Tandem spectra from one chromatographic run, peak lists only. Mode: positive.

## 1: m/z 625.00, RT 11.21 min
**large (>25%)** 95.0863; 98.9613; 100.0755; 100.9571; 124.0881; 201.0470; 270.2791; 279.0935; 301.0764; 399.3090; 443.3360; 487.3615; 496.3313; 531.3892
**small (<25%)** 69.9940; 109.1021; 124.9659; 355.2843; 385.1810; 479.2635; 496.8291; 575.4146

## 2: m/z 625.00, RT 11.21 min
**large (>25%)** 95.0864; 98.9618; 100.0764; 100.9584; 124.0877; 124.9659; 201.0475; 279.0934; 301.0763; 385.1823; 399.3097; 443.3347; 487.3609; 496.3286; 531.3892
**small (<25%)** 69.9942; 81.0709; 84.9607; 109.1030; 229.1430; 270.2798; 575.4123

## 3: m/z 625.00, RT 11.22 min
**large (>25%)** 95.0863; 98.9614; 100.0767; 100.9564; 124.0868; 201.0465; 279.0946; 301.0755; 385.1782; 399.3091; 443.3350; 479.2636; 487.3604; 496.3309; 531.3879
**small (<25%)** 69.9949; 124.9655; 229.1422; 355.2844; 473.3471; 496.8302; 575.4146

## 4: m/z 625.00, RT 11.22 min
**large (>25%)** 95.0863; 98.9620; 100.0763; 100.9574; 124.0883; 201.0478; 279.0944; 301.0759; 385.1790; 399.3107; 443.3342; 487.3613; 496.3291; 531.3888
**small (<25%)** 69.9950; 81.0696; 229.1414; 319.2231; 368.4268; 429.3189; 479.2644; 575.4116

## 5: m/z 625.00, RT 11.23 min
**large (>25%)** 98.9621; 100.0764; 100.9570; 124.0868; 124.9652; 201.0463; 279.0942; 301.0776; 385.1792; 399.3080; 443.3347; 487.3613; 496.3299; 531.3892
**small (<25%)** 69.9935; 81.0702; 84.9599; 95.0857; 109.1017; 429.3195; 479.2628; 575.4138

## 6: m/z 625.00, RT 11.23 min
**large (>25%)** 98.9614; 100.0757; 124.0866; 201.0471; 279.0942; 301.0770; 385.1785; 399.3088; 443.3347; 487.3625; 496.3298
**small (<25%)** 69.9937; 95.0855; 100.9578; 124.9646; 229.1422; 319.2249; 429.3213; 473.3474; 479.2645; 531.3894; 575.4148

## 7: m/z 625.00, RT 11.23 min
**large (>25%)** 95.0863; 98.9619; 100.0759; 124.0875; 201.0470; 279.0933; 301.0768; 385.1794; 399.3087; 443.3353; 487.3603; 496.3288; 531.3900
**small (<25%)** 81.0704; 84.9605; 100.9570; 124.9657; 229.1416; 429.3193; 479.2614; 512.5026; 575.4131

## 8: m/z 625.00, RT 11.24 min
**large (>25%)** 69.9942; 95.0859; 98.9618; 100.0764; 100.9576; 124.0872; 201.0471; 279.0940; 301.0765; 385.1800; 399.3094; 443.3351; 487.3631; 512.5058; 531.3886
**small (<25%)** 81.0716; 124.9649; 429.3172; 473.3459; 479.2618; 496.3292; 575.4171

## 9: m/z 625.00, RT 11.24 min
**large (>25%)** 98.9616; 100.0761; 100.9575; 124.0879; 201.0465; 279.0937; 301.0770; 385.1792; 399.3089; 443.3353; 487.3609; 512.5040; 531.3915
**small (<25%)** 69.9939; 95.0863; 124.9651; 229.1417; 256.2640; 270.2823; 429.3209; 496.3339; 513.5074

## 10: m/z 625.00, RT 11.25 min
**large (>25%)** 69.9945; 98.9618; 100.0763; 124.0872; 201.0464; 256.2648; 270.2791; 279.0941; 301.0758; 385.1798; 399.3083; 443.3343; 487.3619; 512.5051; 531.3882
**small (<25%)** 100.9573; 124.9658; 229.1426; 283.2623; 429.3170; 496.3293; 513.5086

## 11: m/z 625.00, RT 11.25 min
**large (>25%)** 98.9620; 100.0758; 100.9581; 124.0875; 196.1347; 201.0467; 256.2637; 270.2805; 279.0932; 301.0754; 385.1786; 399.3095; 443.3354; 487.3628; 512.5045; 513.5081; 531.3900
**small (<25%)** 124.9661; 210.1497; 283.2639; 429.3188; 496.3282

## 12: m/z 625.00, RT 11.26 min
**large (>25%)** 98.9621; 100.0758; 100.9574; 124.0870; 158.1550; 196.1343; 201.0464; 210.1495; 256.2652; 270.2795; 279.0945; 301.0750; 385.1794; 399.3093; 443.3357; 487.3611; 512.5040; 531.3870
**small (<25%)** 124.9644; 283.2647; 513.5096; 575.4143

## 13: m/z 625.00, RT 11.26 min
**large (>25%)** 69.9942; 98.9620; 100.0762; 100.9581; 124.0878; 158.1548; 196.1334; 201.0468; 210.1491; 214.1430; 270.2797; 279.0940; 301.0769; 385.1790; 399.3096; 443.3337; 487.3621; 512.5046; 531.3895
**small (<25%)** 124.9654; 444.3390; 479.2648

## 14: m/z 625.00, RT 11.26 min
**large (>25%)** 98.9617; 100.0754; 124.0873; 158.1543; 196.1342; 201.0467; 210.1489; 214.1434; 270.2799; 279.0935; 385.1800; 399.3088; 443.3344; 487.3605; 512.5063
**small (<25%)** 69.9939; 100.9583; 124.9649; 228.1618; 229.1417; 301.0756; 531.3887

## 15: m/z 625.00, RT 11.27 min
**large (>25%)** 98.9620; 100.0758; 124.0870; 158.1542; 196.1333; 201.0473; 210.1501; 214.1444; 270.2797; 279.0932; 385.1786; 399.3094; 443.3358; 487.3614
**small (<25%)** 69.9944; 100.9574; 124.9661; 228.1608; 301.0759; 512.5051; 531.3871; 541.3489

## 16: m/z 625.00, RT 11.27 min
**large (>25%)** 98.9616; 100.0758; 158.1546; 196.1331; 201.0474; 210.1491; 214.1443; 270.2792; 279.0938; 385.1785; 399.3086; 443.3351; 487.3610
**small (<25%)** 69.9948; 124.0869; 124.9655; 228.1603; 301.0763; 512.5033; 527.3354; 531.3864; 541.3503

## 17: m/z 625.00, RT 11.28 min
**large (>25%)** 98.9617; 100.0760; 124.0875; 196.1336; 201.0471; 210.1488; 214.1447; 270.2798; 279.0944; 399.3091; 443.3354; 487.3605
**small (<25%)** 100.9582; 158.1540; 228.1604; 301.0753; 376.3218; 385.1785; 512.5059; 527.3348; 531.3889; 541.3499

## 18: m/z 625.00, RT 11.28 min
**large (>25%)** 98.9617; 100.0765; 196.1335; 201.0465; 210.1494; 214.1445; 270.2797; 279.0937; 399.3089; 443.3352; 487.3598
**small (<25%)** 69.9939; 100.9568; 124.0872; 124.9670; 158.1550; 228.1599; 301.0763; 376.3197; 385.1788; 531.3880; 541.3492

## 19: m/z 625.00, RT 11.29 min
**large (>25%)** 98.9620; 100.0757; 124.0876; 196.1332; 201.0465; 210.1491; 214.1433; 270.2798; 279.0943; 376.3204; 399.3072; 443.3342; 487.3605
**small (<25%)** 100.9573; 124.9650; 228.1607; 301.0755; 385.1798; 429.3201; 527.3333; 531.3856; 541.3479

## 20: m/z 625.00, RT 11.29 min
**large (>25%)** 98.9622; 100.0761; 124.0870; 196.1337; 201.0465; 210.1490; 214.1456; 270.2800; 279.0937; 376.3190; 399.3088; 443.3340; 487.3608
**small (<25%)** 100.9569; 124.9647; 228.1582; 301.0763; 385.1788; 479.2626; 527.3342; 531.3900; 541.3505

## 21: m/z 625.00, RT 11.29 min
**large (>25%)** 98.9616; 100.0756; 124.0872; 196.1336; 201.0472; 210.1492; 214.1444; 279.0938; 376.3189; 399.3087; 443.3342; 487.3607
**small (<25%)** 69.9938; 100.9577; 124.9655; 228.1594; 270.2788; 301.0757; 385.1798; 479.2627; 531.3831; 541.3491

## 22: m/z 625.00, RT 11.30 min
**large (>25%)** 98.9619; 100.0761; 124.0870; 196.1340; 201.0465; 210.1495; 214.1444; 279.0947; 301.0767; 376.3190; 399.3105; 443.3344; 487.3608
**small (<25%)** 100.9570; 124.9654; 228.1606; 229.1431; 385.1813; 441.3014; 479.2639; 531.3872; 541.3485

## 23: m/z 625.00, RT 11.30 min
**large (>25%)** 98.9614; 100.0759; 124.0867; 196.1332; 201.0464; 210.1490; 214.1442; 279.0939; 301.0762; 376.3183; 399.3090; 443.3346; 487.3609
**small (<25%)** 69.9943; 100.9575; 124.9658; 228.1597; 229.1409; 441.3013; 479.2642; 531.3856; 541.3530

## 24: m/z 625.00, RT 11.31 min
**large (>25%)** 98.9617; 100.0758; 124.0870; 196.1331; 201.0464; 210.1495; 214.1454; 279.0937; 301.0761; 376.3187; 399.3080; 443.3347; 487.3600; 531.3871
**small (<25%)** 69.9938; 100.9569; 124.9647; 228.1599; 229.1424; 385.1797; 429.3203; 479.2652

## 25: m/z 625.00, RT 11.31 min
**large (>25%)** 98.9616; 100.0761; 100.9575; 124.0864; 196.1333; 201.0469; 210.1497; 214.1449; 279.0940; 301.0763; 376.3191; 399.3098; 443.3348; 487.3612; 531.3868
**small (<25%)** 69.9942; 124.9651; 229.1426; 385.1820; 427.2452; 429.3218; 479.2614

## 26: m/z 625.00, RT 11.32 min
**large (>25%)** 98.9617; 100.0761; 124.0875; 196.1339; 201.0467; 210.1495; 279.0933; 301.0764; 399.3083; 443.3339; 487.3623
**small (<25%)** 100.9577; 124.9648; 214.1440; 229.1435; 280.0982; 319.2251; 376.3191; 429.3195; 479.2658; 531.3885; 575.4176

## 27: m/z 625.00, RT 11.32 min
**large (>25%)** 98.9617; 100.0761; 100.9576; 124.0865; 201.0468; 279.0936; 301.0765; 399.3101; 443.3345; 487.3593
**small (<25%)** 69.9944; 95.0874; 124.9646; 196.1342; 210.1506; 229.1415; 280.0995; 319.2249; 376.3190; 444.3382; 479.2622; 531.3864

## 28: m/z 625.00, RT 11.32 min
**large (>25%)** 98.9615; 100.0759; 100.9579; 124.0871; 201.0468; 279.0941; 301.0761; 399.3082; 443.3350; 487.3607; 531.3865
**small (<25%)** 69.9938; 91.0544; 124.9640; 229.1413; 280.0979; 319.2234; 369.2945; 376.3163; 385.1788; 429.3169; 479.2634

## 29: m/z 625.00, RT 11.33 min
**large (>25%)** 98.9619; 100.0755; 124.0872; 201.0470; 279.0933; 301.0773; 369.2983; 399.3088; 443.3351; 487.3613; 531.3901
**small (<25%)** 69.9941; 91.0541; 100.9573; 124.9653; 229.1380; 270.2814; 280.0982; 319.2262; 355.2843; 376.3197; 479.2650

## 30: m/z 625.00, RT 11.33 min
**large (>25%)** 98.9618; 100.0760; 124.0875; 201.0469; 279.0945; 301.0764; 369.2986; 376.3188; 399.3075; 443.3358; 487.3608
**small (<25%)** 69.9940; 100.9566; 124.9645; 229.1416; 280.1000; 325.2734; 370.3022; 413.3257; 479.2651; 531.3887; 538.5165

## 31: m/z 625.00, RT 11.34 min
**large (>25%)** 98.9620; 100.0760; 124.0880; 201.0463; 279.0936; 301.0763; 369.2978; 376.3180; 399.3097; 413.3243; 443.3351; 487.3598
**small (<25%)** 69.9938; 100.9580; 124.9640; 280.0984; 325.2708; 370.2985; 429.3198; 479.2631; 531.3896; 538.5189

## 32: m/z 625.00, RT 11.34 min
**large (>25%)** 98.9617; 100.0758; 124.0881; 201.0475; 279.0938; 369.2978; 376.3196; 399.3085; 413.3248; 443.3354; 487.3633
**small (<25%)** 100.9577; 229.1425; 301.0762; 325.2719; 370.3001; 377.3229; 457.3529; 479.2616; 501.3776; 531.3891; 538.5200

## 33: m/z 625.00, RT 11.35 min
**large (>25%)** 98.9617; 100.0760; 201.0473; 279.0936; 369.2982; 376.3188; 413.3242; 443.3336; 457.3512
**small (<25%)** 100.9570; 124.0869; 301.0760; 325.2729; 370.3011; 377.3229; 399.3089; 414.3292; 487.3612; 501.3765; 531.3877; 538.5220; 545.4066

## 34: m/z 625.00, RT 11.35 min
**large (>25%)** 98.9616; 100.0753; 201.0472; 279.0943; 369.2977; 376.3185; 413.3242; 443.3355; 457.3495
**small (<25%)** 100.9574; 124.0871; 229.1415; 284.2939; 301.0756; 370.3002; 377.3214; 399.3084; 414.3284; 487.3608; 501.3752; 538.5201; 545.4031

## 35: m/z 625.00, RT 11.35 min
**large (>25%)** 98.9620; 100.0755; 201.0476; 279.0943; 369.2983; 376.3190; 413.3237; 457.3499; 501.3769
**small (<25%)** 124.0877; 133.0874; 284.2954; 301.0771; 370.3007; 377.3236; 399.3086; 414.3285; 443.3345; 458.3550; 487.3608; 545.4032; 589.4293

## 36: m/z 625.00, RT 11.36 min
**large (>25%)** 201.0462; 279.0937; 369.2978; 376.3185; 413.3235; 457.3505; 501.3759
**small (<25%)** 98.9615; 100.0761; 124.0870; 133.0867; 284.2957; 301.0768; 370.3016; 377.3218; 399.3086; 414.3275; 443.3352; 458.3545; 487.3601; 545.4034; 589.4280

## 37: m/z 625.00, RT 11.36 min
**large (>25%)** 201.0467; 279.0940; 284.2956; 369.2979; 376.3191; 413.3241; 457.3501; 501.3764
**small (<25%)** 98.9617; 100.0759; 124.0874; 133.0864; 172.1701; 370.3018; 399.3096; 414.3271; 443.3350; 458.3552; 487.3612; 502.3799; 545.4034; 589.4288

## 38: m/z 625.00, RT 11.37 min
**large (>25%)** 284.2951; 369.2988; 413.3238; 457.3502; 501.3770; 545.4033
**small (<25%)** 98.9622; 100.0761; 124.0875; 133.0865; 172.1694; 201.0467; 279.0941; 370.3013; 376.3191; 399.3097; 414.3273; 443.3356; 458.3543; 487.3613; 502.3820; 589.4294

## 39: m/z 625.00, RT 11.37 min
**large (>25%)** 284.2955; 369.2975; 413.3236; 457.3503; 501.3763; 545.4030
**small (<25%)** 98.9621; 100.0763; 124.0875; 133.0856; 172.1702; 201.0469; 279.0936; 370.3018; 399.3085; 414.3270; 443.3343; 458.3547; 487.3609; 502.3807; 546.4078; 589.4296

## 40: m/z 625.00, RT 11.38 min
**large (>25%)** 284.2955; 369.2977; 413.3235; 457.3498; 501.3762; 545.4033
**small (<25%)** 98.9622; 100.0755; 124.0870; 133.0868; 172.1711; 201.0470; 279.0941; 370.3012; 399.3089; 414.3276; 443.3351; 458.3532; 487.3616; 502.3805; 546.4068; 589.4289

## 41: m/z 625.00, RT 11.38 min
**large (>25%)** 369.2982; 413.3242; 457.3500; 501.3765; 545.4035
**small (<25%)** 98.9618; 100.0758; 124.0871; 133.0862; 172.1706; 201.0474; 279.0942; 284.2950; 370.3012; 399.3086; 414.3278; 443.3345; 458.3547; 487.3599; 502.3808; 546.4079; 589.4299

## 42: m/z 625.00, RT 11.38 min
**large (>25%)** 369.2988; 413.3243; 457.3506; 501.3774; 545.4031
**small (<25%)** 98.9617; 100.0760; 124.0872; 133.0863; 201.0469; 279.0943; 284.2952; 301.0766; 370.3027; 399.3085; 414.3275; 443.3347; 458.3543; 487.3626; 502.3804; 546.4063; 589.4286

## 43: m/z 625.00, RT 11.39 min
**large (>25%)** 369.2983; 413.3243; 457.3506; 501.3773; 545.4027
**small (<25%)** 98.9623; 100.0760; 124.0876; 133.0870; 201.0465; 279.0938; 284.2956; 301.0756; 370.3026; 399.3089; 414.3274; 443.3356; 458.3551; 487.3615; 502.3803; 546.4073; 589.4311

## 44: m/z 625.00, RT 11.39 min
**large (>25%)** 369.2979; 413.3242; 457.3503; 501.3767; 545.4033
**small (<25%)** 98.9615; 100.0761; 100.9575; 124.0866; 133.0865; 201.0470; 279.0946; 301.0763; 370.3010; 399.3079; 414.3276; 443.3349; 458.3541; 487.3614; 502.3821; 546.4075; 589.4294

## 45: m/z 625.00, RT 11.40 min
**large (>25%)** 369.2985; 413.3241; 457.3502; 501.3767; 545.4033
**small (<25%)** 98.9619; 100.0763; 124.0876; 133.0867; 201.0472; 279.0940; 301.0769; 370.3017; 399.3093; 414.3283; 443.3342; 458.3530; 487.3609; 502.3801; 531.3902; 546.4083; 589.4299

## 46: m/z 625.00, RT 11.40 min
**large (>25%)** 279.0947; 369.2979; 413.3244; 457.3503; 501.3763; 545.4030
**small (<25%)** 98.9618; 100.0757; 124.0876; 133.0864; 201.0470; 301.0771; 370.3017; 399.3076; 414.3282; 443.3359; 458.3542; 487.3618; 502.3800; 531.3875; 546.4077; 589.4293

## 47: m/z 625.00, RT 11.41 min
**large (>25%)** 201.0466; 279.0943; 369.2975; 413.3240; 457.3500; 501.3761; 545.4024
**small (<25%)** 98.9615; 100.0762; 124.0871; 133.0859; 301.0757; 370.3013; 399.3094; 414.3275; 439.2677; 443.3349; 458.3529; 487.3600; 502.3798; 546.4074; 589.4294

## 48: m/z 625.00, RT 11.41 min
**large (>25%)** 279.0938; 369.2974; 413.3237; 439.2671; 457.3497; 501.3756; 545.4022
**small (<25%)** 98.9617; 100.0758; 124.0877; 133.0862; 201.0470; 301.0753; 370.3009; 399.3083; 414.3275; 443.3340; 458.3529; 487.3620; 502.3798; 546.4050; 589.4285

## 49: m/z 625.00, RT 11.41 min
**large (>25%)** 201.0465; 279.0939; 369.2983; 413.3240; 439.2669; 457.3502; 501.3754; 545.4027
**small (<25%)** 98.9620; 100.0759; 124.0873; 133.0863; 301.0757; 327.1424; 370.3027; 399.3089; 414.3275; 443.3336; 458.3541; 487.3625; 502.3813; 589.4293

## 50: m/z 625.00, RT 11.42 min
**large (>25%)** 369.2979; 413.3241; 439.2669; 457.3503; 501.3766; 545.4028
**small (<25%)** 98.9622; 100.0760; 124.0878; 133.0861; 201.0469; 279.0939; 327.1422; 370.3018; 399.3076; 414.3271; 440.2714; 443.3351; 458.3538; 487.3617; 502.3788; 589.4286

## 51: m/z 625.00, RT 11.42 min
**large (>25%)** 369.2983; 413.3239; 439.2669; 457.3499; 501.3770; 545.4021
**small (<25%)** 98.9617; 100.0760; 124.0878; 133.0862; 201.0463; 279.0937; 327.1426; 370.3031; 414.3271; 440.2695; 443.3330; 458.3540; 487.3611; 502.3799; 546.4083; 589.4301

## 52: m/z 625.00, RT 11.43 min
**large (>25%)** 369.2985; 413.3242; 439.2668; 457.3502; 501.3767; 545.4028
**small (<25%)** 98.9617; 100.0760; 124.0872; 133.0862; 201.0468; 279.0938; 301.0772; 327.1412; 414.3271; 440.2697; 443.3344; 458.3537; 487.3606; 502.3805; 546.4078; 589.4279

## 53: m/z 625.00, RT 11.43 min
**large (>25%)** 369.2981; 413.3238; 439.2670; 457.3500; 501.3762; 545.4023
**small (<25%)** 98.9618; 100.0762; 124.0879; 133.0867; 201.0466; 279.0942; 327.1418; 399.3094; 414.3267; 440.2704; 443.3340; 458.3545; 487.3608; 502.3799; 546.4061; 589.4282

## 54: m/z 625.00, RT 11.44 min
**large (>25%)** 369.2972; 413.3239; 439.2668; 457.3502; 501.3756; 545.4027
**small (<25%)** 98.9613; 100.0757; 124.0882; 133.0857; 201.0464; 279.0940; 301.0774; 327.1413; 414.3276; 440.2701; 443.3353; 458.3536; 487.3607; 502.3800; 546.4070; 589.4297

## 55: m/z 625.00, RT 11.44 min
**large (>25%)** 369.2975; 413.3239; 439.2665; 457.3501; 501.3764; 545.4019
**small (<25%)** 98.9620; 100.0761; 124.0872; 133.0865; 201.0468; 279.0935; 327.1416; 414.3266; 440.2704; 443.3347; 458.3540; 487.3609; 502.3791; 525.3510; 546.4062; 589.4291

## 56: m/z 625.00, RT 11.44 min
**large (>25%)** 413.3242; 439.2674; 457.3502; 501.3766; 545.4023
**small (<25%)** 98.9620; 100.0761; 124.0872; 133.0866; 201.0468; 279.0941; 327.1418; 369.2983; 414.3273; 425.2881; 440.2700; 443.3354; 458.3542; 487.3625; 502.3807; 546.4095; 589.4299

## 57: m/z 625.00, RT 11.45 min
**large (>25%)** 413.3244; 439.2670; 457.3501; 501.3759; 545.4025
**small (<25%)** 98.9619; 100.0761; 124.0871; 133.0862; 201.0467; 279.0943; 327.1433; 369.2979; 399.3093; 414.3275; 425.2884; 440.2710; 443.3350; 458.3546; 502.3801; 525.3512; 589.4291

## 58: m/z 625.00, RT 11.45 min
**large (>25%)** 413.3236; 425.2877; 439.2669; 457.3504; 501.3763; 545.4022
**small (<25%)** 98.9620; 100.0764; 124.0867; 201.0469; 279.0939; 327.1425; 369.2979; 405.3095; 414.3270; 440.2698; 443.3341; 458.3542; 487.3611; 502.3808; 525.3508; 589.4291

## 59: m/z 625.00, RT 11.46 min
**large (>25%)** 413.3237; 425.2874; 439.2669; 457.3501; 501.3763; 545.4023
**small (<25%)** 98.9619; 100.0762; 124.0880; 201.0470; 279.0934; 327.1433; 369.2974; 405.3092; 414.3271; 426.2921; 440.2712; 443.3350; 458.3550; 502.3793; 525.3494; 589.4293

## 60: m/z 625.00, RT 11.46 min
**large (>25%)** 413.3239; 425.2873; 439.2670; 457.3500; 501.3767
**small (<25%)** 98.9618; 100.0762; 124.0869; 201.0467; 250.1786; 279.0937; 369.2983; 405.3092; 414.3270; 426.2910; 440.2713; 443.3345; 458.3541; 502.3800; 525.3514; 545.4034; 589.4286

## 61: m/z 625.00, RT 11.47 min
**large (>25%)** 413.3236; 425.2876; 457.3498; 501.3767
**small (<25%)** 98.9619; 100.0758; 124.0872; 201.0470; 279.0936; 369.2980; 405.3081; 414.3276; 426.2910; 439.2669; 440.2718; 443.3348; 458.3545; 487.3623; 502.3820; 525.3478; 545.4020; 589.4301

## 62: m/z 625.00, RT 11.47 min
**large (>25%)** 425.2875; 457.3501
**small (<25%)** 98.9625; 100.0759; 124.0865; 201.0468; 279.0938; 301.0767; 369.2975; 405.3086; 413.3239; 414.3285; 426.2915; 439.2665; 443.3340; 458.3543; 487.3626; 501.3763; 502.3812; 525.3486; 545.4023; 589.4285

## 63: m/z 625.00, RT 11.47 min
**large (>25%)** 425.2875
**small (<25%)** 98.9622; 100.0758; 124.0873; 201.0467; 279.0943; 369.2980; 399.3088; 405.3090; 413.3233; 414.3274; 426.2917; 439.2673; 443.3346; 457.3493; 458.3531; 487.3613; 501.3765; 502.3814; 525.3482; 545.4019; 589.4313

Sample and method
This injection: run type: pooled QC; method: UPLC T3 column, positive mode, Q-TOF DIA
Data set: CoverCrop RootExudates LCMS/MS DIA
